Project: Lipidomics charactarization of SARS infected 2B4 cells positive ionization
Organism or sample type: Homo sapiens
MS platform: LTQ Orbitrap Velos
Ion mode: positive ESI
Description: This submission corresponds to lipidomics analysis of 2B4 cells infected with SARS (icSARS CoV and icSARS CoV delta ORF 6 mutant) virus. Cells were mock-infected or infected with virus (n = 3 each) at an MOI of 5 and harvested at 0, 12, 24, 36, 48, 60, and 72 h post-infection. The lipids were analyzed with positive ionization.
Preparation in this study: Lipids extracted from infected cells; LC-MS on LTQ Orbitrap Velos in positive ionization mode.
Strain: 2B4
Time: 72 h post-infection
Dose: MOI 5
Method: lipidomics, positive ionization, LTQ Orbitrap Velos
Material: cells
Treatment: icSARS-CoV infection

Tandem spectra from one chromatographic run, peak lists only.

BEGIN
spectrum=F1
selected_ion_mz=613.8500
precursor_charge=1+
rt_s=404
Peak m/z,Abundance
355.1334,3
356.1050,6
357.0077,8
358.0403,8
359.1615,3
499.1225,2
500.0898,5
572.8401,100
579.2659,4
590.8432,16
595.3680,8
596.1524,20
596.9998,18
604.9463,4
END

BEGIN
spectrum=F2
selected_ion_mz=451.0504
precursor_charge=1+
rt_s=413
Peak m/z,Abundance
119.0852,100
172.9738,20
209.0102,13
220.9958,8
231.0304,15
249.0409,10
277.0361,36
281.0454,9
316.9767,36
319.0468,87
334.9867,12
335.0415,36
337.0568,24
337.1096,19
END

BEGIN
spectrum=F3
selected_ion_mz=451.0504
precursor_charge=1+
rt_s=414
Peak m/z,Abundance
119.0399,3
319.0336,23
332.9388,9
337.0322,100
357.0660,3
391.1367,4
405.0152,3
409.7320,6
415.2814,3
420.2658,4
432.2713,10
433.1756,19
433.9725,17
434.8676,3
END

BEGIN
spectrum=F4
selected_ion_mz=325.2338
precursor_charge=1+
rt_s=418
Peak m/z,Abundance
151.0129,2
165.0525,8
209.0249,7
211.0867,34
230.9511,2
233.1076,3
235.1154,1
255.1091,100
269.1839,1
279.1457,6
290.1744,2
297.0780,1
307.1229,12
308.1666,3
END

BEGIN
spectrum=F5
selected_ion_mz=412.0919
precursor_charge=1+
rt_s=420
Peak m/z,Abundance
298.0570,7
323.1914,22
329.9477,24
342.2318,10
366.2630,8
368.2065,14
369.4353,11
371.0598,9
377.2667,13
393.2219,13
394.1567,67
395.1420,100
403.1136,12
403.9330,14
END

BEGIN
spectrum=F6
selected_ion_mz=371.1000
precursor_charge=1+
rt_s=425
Peak m/z,Abundance
129.0076,2
147.0167,3
241.0459,3
255.1475,2
256.1134,3
259.1174,10
268.2608,3
300.1813,4
301.0881,4
335.1201,3
353.1707,23
354.2043,6
355.0430,100
362.1276,2
END

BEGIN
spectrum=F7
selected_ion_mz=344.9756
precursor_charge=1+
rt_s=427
Peak m/z,Abundance
99.0439,6
174.8983,14
268.8843,15
268.9774,12
269.9775,10
286.8943,20
288.2885,48
289.2919,8
309.0624,8
326.0717,58
327.0724,100
327.1586,9
327.2311,6
344.9762,12
END

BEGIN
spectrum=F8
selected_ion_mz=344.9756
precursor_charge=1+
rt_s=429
Peak m/z,Abundance
241.1627,3
250.8267,4
285.1209,3
288.3481,7
289.1693,3
299.0858,5
301.0955,3
309.1024,6
314.9992,4
317.1811,3
326.1063,18
327.1070,100
328.1096,15
328.9366,9
END

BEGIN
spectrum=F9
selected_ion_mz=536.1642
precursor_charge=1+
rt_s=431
Peak m/z,Abundance
149.0445,53
167.0550,16
221.0839,10
223.0629,7
225.0422,7
239.0945,5
281.0504,62
299.0609,100
341.0174,7
344.9755,36
359.0269,12
415.0358,12
460.9467,4
520.9163,24
END

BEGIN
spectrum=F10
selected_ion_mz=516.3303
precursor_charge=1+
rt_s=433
Peak m/z,Abundance
403.0724,19
457.0508,14
461.2713,17
475.8397,100
476.8790,21
481.6672,10
487.1383,27
489.2010,10
493.8582,22
499.1517,68
499.9867,88
500.9324,22
507.9235,18
508.7304,25
END

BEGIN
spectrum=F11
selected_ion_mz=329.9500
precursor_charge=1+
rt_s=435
Peak m/z,Abundance
229.0962,7
256.1759,7
283.2693,12
284.1132,11
286.2308,12
288.8757,45
293.2221,8
295.1835,8
299.3468,6
306.9771,8
311.3158,93
312.1699,100
313.0785,60
320.6734,6
END

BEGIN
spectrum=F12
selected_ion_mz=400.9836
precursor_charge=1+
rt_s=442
Peak m/z,Abundance
195.0454,10
281.1345,23
283.1993,8
287.1716,9
300.1505,9
301.1620,9
311.2820,8
355.2265,15
365.1502,19
371.1851,31
382.4620,24
383.2602,100
384.1648,16
385.9608,30
END

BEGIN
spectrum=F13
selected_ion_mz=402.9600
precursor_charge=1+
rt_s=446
Peak m/z,Abundance
283.3048,27
289.1211,9
309.0397,20
343.2847,7
347.1615,8
357.3135,8
359.0297,15
367.2672,9
375.1717,9
384.1931,14
385.1772,100
386.0756,33
386.9911,11
387.9485,22
END

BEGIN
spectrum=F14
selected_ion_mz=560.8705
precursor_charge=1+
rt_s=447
Peak m/z,Abundance
158.9249,34
425.0260,9
447.1867,6
501.2365,14
515.4791,12
517.1942,10
525.3225,13
530.1891,7
531.3644,21
542.3621,44
543.3062,100
544.3368,25
551.6321,17
552.8089,10
END

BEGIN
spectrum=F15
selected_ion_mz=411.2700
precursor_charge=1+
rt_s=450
Peak m/z,Abundance
133.0567,8
261.1868,7
265.1753,14
267.1082,9
296.9626,9
307.1956,7
365.1889,73
367.2476,16
369.1631,9
370.0114,9
375.1594,14
393.1513,100
394.1776,30
402.4047,16
END

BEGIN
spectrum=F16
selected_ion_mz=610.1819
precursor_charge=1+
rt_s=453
Peak m/z,Abundance
91.0572,5
149.0444,13
167.0549,5
221.0837,25
239.0943,12
281.0501,12
285.0086,38
299.0606,20
344.9752,6
355.0688,100
400.9832,7
415.0344,8
418.9937,7
425.3259,3
END

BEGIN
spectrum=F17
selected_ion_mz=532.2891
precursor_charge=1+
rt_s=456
Peak m/z,Abundance
411.0487,13
418.1436,11
456.1480,18
471.3898,18
472.2632,15
497.3324,53
501.2010,16
502.3318,55
504.3064,17
513.5883,16
514.3246,87
515.2285,100
523.1754,50
523.9876,24
END

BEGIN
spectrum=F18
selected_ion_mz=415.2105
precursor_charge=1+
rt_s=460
Peak m/z,Abundance
91.0320,3
119.0515,100
127.0149,7
132.9720,5
144.9709,1
151.0006,2
227.1097,3
247.1285,3
259.0667,2
277.0788,6
279.1576,4
295.0727,25
397.1219,10
398.1008,2
END

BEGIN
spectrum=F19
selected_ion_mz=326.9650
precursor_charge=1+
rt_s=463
Peak m/z,Abundance
133.0163,6
233.1750,11
251.0133,70
253.1385,8
256.0991,8
257.1566,9
267.1233,7
269.1408,12
281.1397,26
283.2417,6
296.9601,6
308.1918,8
309.1186,100
310.2310,7
END

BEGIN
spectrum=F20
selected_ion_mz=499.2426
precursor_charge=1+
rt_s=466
Peak m/z,Abundance
191.0196,23
385.1302,18
413.2111,9
431.1866,100
439.0994,10
443.3366,12
457.7575,21
464.1416,12
469.3296,16
481.1157,94
482.0797,36
483.0013,9
490.1425,20
490.9181,11
END

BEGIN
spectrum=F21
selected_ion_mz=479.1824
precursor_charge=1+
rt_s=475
Peak m/z,Abundance
119.0265,90
251.1120,59
279.0906,45
343.0940,15
361.0680,41
365.0620,8
397.1395,39
419.0991,15
438.8971,8
449.1414,14
461.0807,100
462.0461,41
463.0154,11
470.0001,6
END

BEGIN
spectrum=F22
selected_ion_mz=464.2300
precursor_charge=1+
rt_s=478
Peak m/z,Abundance
208.0540,5
321.3029,8
339.2112,31
382.0491,8
390.1731,5
404.0757,7
408.2008,10
418.2301,8
423.0260,7
429.1906,19
433.4068,5
446.1848,88
447.1198,100
455.5432,18
END

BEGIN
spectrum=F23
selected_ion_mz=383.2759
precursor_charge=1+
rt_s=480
Peak m/z,Abundance
165.0513,29
209.0707,25
247.1328,11
255.1404,1
269.1475,100
279.1275,1
291.1740,2
293.1473,1
313.1558,50
337.2101,5
365.1518,4
END

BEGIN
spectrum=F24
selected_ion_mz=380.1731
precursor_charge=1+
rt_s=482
Peak m/z,Abundance
107.0489,10
107.9661,9
180.9799,18
233.1480,10
242.9530,15
265.1760,72
266.1799,8
277.1800,8
298.3089,7
299.0162,100
309.2027,63
310.2050,10
321.1845,8
374.9268,8
END

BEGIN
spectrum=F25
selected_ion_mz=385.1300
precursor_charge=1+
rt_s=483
Peak m/z,Abundance
165.0880,100
166.0802,8
166.0923,43
202.9616,6
209.1141,13
210.1182,9
220.9721,12
247.1659,4
248.1693,8
269.1715,24
270.1748,36
271.1773,4
314.2011,4
338.2364,5
END

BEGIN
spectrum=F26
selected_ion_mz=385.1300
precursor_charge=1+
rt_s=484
Peak m/z,Abundance
165.0437,5
166.0389,3
209.0318,4
210.0351,4
220.9310,11
248.1302,2
269.1446,10
270.1359,19
271.1183,3
303.0094,100
313.1547,4
314.1578,10
315.1410,2
367.2064,6
END

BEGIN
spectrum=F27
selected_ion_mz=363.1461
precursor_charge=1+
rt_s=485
Peak m/z,Abundance
139.0726,5
149.0227,5
151.0724,18
233.1504,14
249.1454,4
251.0462,100
285.0490,4
293.1720,10
307.1085,72
317.2100,10
326.9648,6
344.9756,51
345.1193,7
345.1410,8
END

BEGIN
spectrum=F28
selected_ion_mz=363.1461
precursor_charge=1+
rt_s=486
Peak m/z,Abundance
247.1159,14
251.0695,6
269.0882,6
281.0381,6
293.0890,13
307.1002,100
317.2245,11
319.1829,8
327.0286,22
329.0484,6
335.1567,9
345.0789,86
346.1255,15
354.2984,7
END

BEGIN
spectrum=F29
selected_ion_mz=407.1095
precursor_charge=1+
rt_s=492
Peak m/z,Abundance
243.0082,5
273.0453,2
281.1325,3
325.0443,100
326.0899,3
347.1683,2
351.1425,5
361.2014,5
365.3013,2
371.2664,3
379.1526,3
389.1956,37
390.2146,8
398.3712,7
END

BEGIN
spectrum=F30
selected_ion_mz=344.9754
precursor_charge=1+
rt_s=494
Peak m/z,Abundance
213.0960,8
241.0594,14
285.0788,11
288.2193,6
289.1682,5
299.1989,5
309.1705,11
310.2170,5
313.2525,5
315.0821,5
326.1528,16
327.1533,100
328.1488,17
328.9427,12
END
